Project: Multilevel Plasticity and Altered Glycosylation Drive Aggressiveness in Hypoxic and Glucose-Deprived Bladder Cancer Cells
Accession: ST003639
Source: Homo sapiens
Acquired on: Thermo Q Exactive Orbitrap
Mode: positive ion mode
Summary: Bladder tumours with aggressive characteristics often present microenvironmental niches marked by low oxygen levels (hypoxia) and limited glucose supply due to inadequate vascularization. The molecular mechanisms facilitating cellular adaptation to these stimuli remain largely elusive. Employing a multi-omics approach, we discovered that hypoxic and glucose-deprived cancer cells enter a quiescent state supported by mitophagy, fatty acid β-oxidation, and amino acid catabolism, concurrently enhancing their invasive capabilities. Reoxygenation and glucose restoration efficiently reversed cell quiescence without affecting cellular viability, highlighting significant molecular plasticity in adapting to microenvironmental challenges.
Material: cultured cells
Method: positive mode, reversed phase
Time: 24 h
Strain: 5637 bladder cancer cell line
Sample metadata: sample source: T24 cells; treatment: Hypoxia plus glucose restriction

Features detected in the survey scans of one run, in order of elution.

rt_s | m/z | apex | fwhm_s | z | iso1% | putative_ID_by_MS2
881 | 760.5823 | 3.1e6 | 181 | 1 | 47 | PC 34:1, C42H82NO8P [M+H]+
881 | 734.5667 | 6.1e5 | 189 | - | - |
881 | 707.5398 | 4.4e5 | 87 | - | - |
882 | 136.0315 | 5.4e5 | 4 | - | - |
882 | 136.0635 | 4.9e5 | 24 | - | - |
886 | 135.9790 | 4.8e5 | 7 | - | - |
892 | 135.9798 | 5.2e5 | 17 | - | - |
907 | 136.0640 | 4.8e5 | 22 | - | - |
909 | 136.0163 | 4.3e5 | 49 | - | - |
916 | 136.0640 | 4.6e5 | 23 | - | - |
917 | 732.5518 | 1.9e6 | 75 | 1 | 45 |
917 | 706.5362 | 1.1e6 | 81 | - | - | PC 30:0, C38H76NO8P [M+H]+
924 | 136.0169 | 4.2e5 | 30 | - | - |
925 | 102.1281 | 2.5e6 | 15 | - | - |
928 | 135.9784 | 4.8e5 | 15 | - | - |
929 | 74.0971 | 5.1e6 | 4 | 1 | 10 |
929 | 302.1441 | 5.3e5 | 7 | - | - |
929 | 185.1147 | 5.0e5 | 16 | - | - |
931 | 288.9216 | 5.0e6 | 4 | 1 | 5 |
931 | 163.1229 | 4.8e6 | 6 | 1 | 11 |
931 | 220.9344 | 4.5e6 | 5 | - | - |
931 | 151.0352 | 4.3e6 | 9 | - | - |
931 | 104.1074 | 3.4e6 | 5 | - | - |
931 | 118.1229 | 2.6e6 | 6 | 1 | 6 | C6H16NO+
931 | 350.8920 | 2.3e6 | 5 | - | - |
931 | 418.8793 | 1.5e6 | 4 | - | - |
931 | 356.9090 | 1.4e6 | 4 | - | - |
931 | 193.9737 | 1.2e6 | 5 | - | - |
931 | 217.1045 | 9.4e5 | 6 | - | - |
931 | 334.9144 | 8.6e5 | 4 | - | - |
931 | 486.8666 | 7.8e5 | 4 | - | - |
931 | 402.9019 | 7.5e5 | 4 | - | - |
931 | 307.9536 | 6.1e5 | 5 | - | - |
931 | 303.8971 | 6.1e5 | 4 | - | - |
931 | 266.9271 | 5.5e5 | 5 | - | - |
931 | 261.1306 | 5.3e5 | 8 | - | - |
931 | 111.0669 | 4.8e5 | 14 | - | - |
931 | 101.0714 | 4.2e5 | 6 | - | - |
931 | 548.8371 | 3.9e5 | 4 | - | - |
931 | 179.1178 | 3.6e5 | 5 | - | - |
932 | 125.9864 | 2.0e7 | 21 | 1 | 3 |
932 | 167.0128 | 1.5e7 | 8 | 1 | 5 |
932 | 255.9439 | 4.5e6 | 6 | 1 | 5 |
932 | 174.1852 | 3.4e6 | 6 | 1 | 11 |
932 | 282.9048 | 2.4e6 | 5 | - | - |
932 | 173.0785 | 1.9e6 | 9 | 1 | 7 |
932 | 296.9708 | 1.4e6 | 5 | - | - |
932 | 152.9471 | 1.3e6 | 6 | - | - |
932 | 214.9174 | 1.3e6 | 6 | - | - |
932 | 239.9664 | 1.1e6 | 6 | - | - |
932 | 311.9458 | 1.0e6 | 8 | - | - |
932 | 323.9313 | 1.0e6 | 5 | - | - |
932 | 112.9787 | 9.4e5 | 16 | - | - |
932 | 154.0049 | 8.4e5 | 6 | - | - |
932 | 385.9018 | 8.0e5 | 5 | - | - |
932 | 297.8802 | 7.4e5 | 6 | - | - |
932 | 480.8500 | 5.5e5 | 5 | - | - |
932 | 412.8625 | 5.4e5 | 5 | - | - |
932 | 365.8676 | 5.3e5 | 5 | - | - |
932 | 338.9067 | 5.2e5 | 6 | - | - |
932 | 344.8753 | 4.0e5 | 5 | - | - |
932 | 185.0233 | 3.6e5 | 6 | - | - |
933 | 130.1591 | 1.5e7 | 6 | 1 | 9 |
933 | 181.9882 | 4.3e6 | 16 | 1 | 6 |
933 | 153.9933 | 4.2e6 | 16 | 1 | 4 |
933 | 109.5220 | 4.1e6 | 14 | - | - |
933 | 97.9919 | 3.4e6 | 18 | - | - |
933 | 139.0179 | 3.1e6 | 14 | - | - |
933 | 270.9193 | 1.7e6 | 8 | - | - |
933 | 102.5359 | 1.1e6 | 15 | - | - |
933 | 139.9878 | 1.1e6 | 10 | - | - |
933 | 312.9426 | 9.3e5 | 12 | - | - |
933 | 298.8771 | 7.0e5 | 8 | - | - |
933 | 115.9643 | 5.8e5 | 4 | - | - |
933 | 184.9856 | 5.1e5 | 10 | - | - |
933 | 366.8644 | 5.1e5 | 8 | - | - |
933 | 141.9833 | 4.0e5 | 14 | - | - |
933 | 137.9984 | 3.9e5 | 9 | - | - |
933 | 339.9034 | 3.9e5 | 9 | - | - |
934 | 111.0206 | 1.0e6 | 13 | - | - |
934 | 156.9907 | 5.8e5 | 12 | - | - |
934 | 304.8943 | 5.4e5 | 8 | - | - |
934 | 112.0183 | 3.8e5 | 9 | - | - |
936 | 90.5264 | 6.9e6 | 39 | - | - |
936 | 123.0405 | 4.3e6 | 29 | 1 | 4 |
936 | 301.1407 | 3.1e6 | 16 | - | - |
936 | 94.0456 | 2.4e6 | 26 | - | - |
936 | 271.9162 | 2.3e6 | 19 | 1 | 6 |
936 | 82.0144 | 6.5e5 | 39 | - | - |
936 | 124.0413 | 5.6e5 | 30 | - | - |
936 | 317.1147 | 4.0e5 | 10 | - | - |
936 | 95.0444 | 4.0e5 | 18 | - | - |
936 | 121.9582 | 3.7e5 | 8 | - | - |
937 | 110.0204 | 1.3e7 | 30 | - | - |
937 | 81.5212 | 6.6e6 | 13 | - | - |
937 | 144.9821 | 5.4e6 | 12 | 1 | 4 |
937 | 110.5221 | 1.0e6 | 6 | - | - |
937 | 178.9907 | 5.2e5 | 11 | - | - |
937 | 125.9643 | 5.0e5 | 32 | - | - |
937 | 82.0229 | 4.3e5 | 36 | - | - |
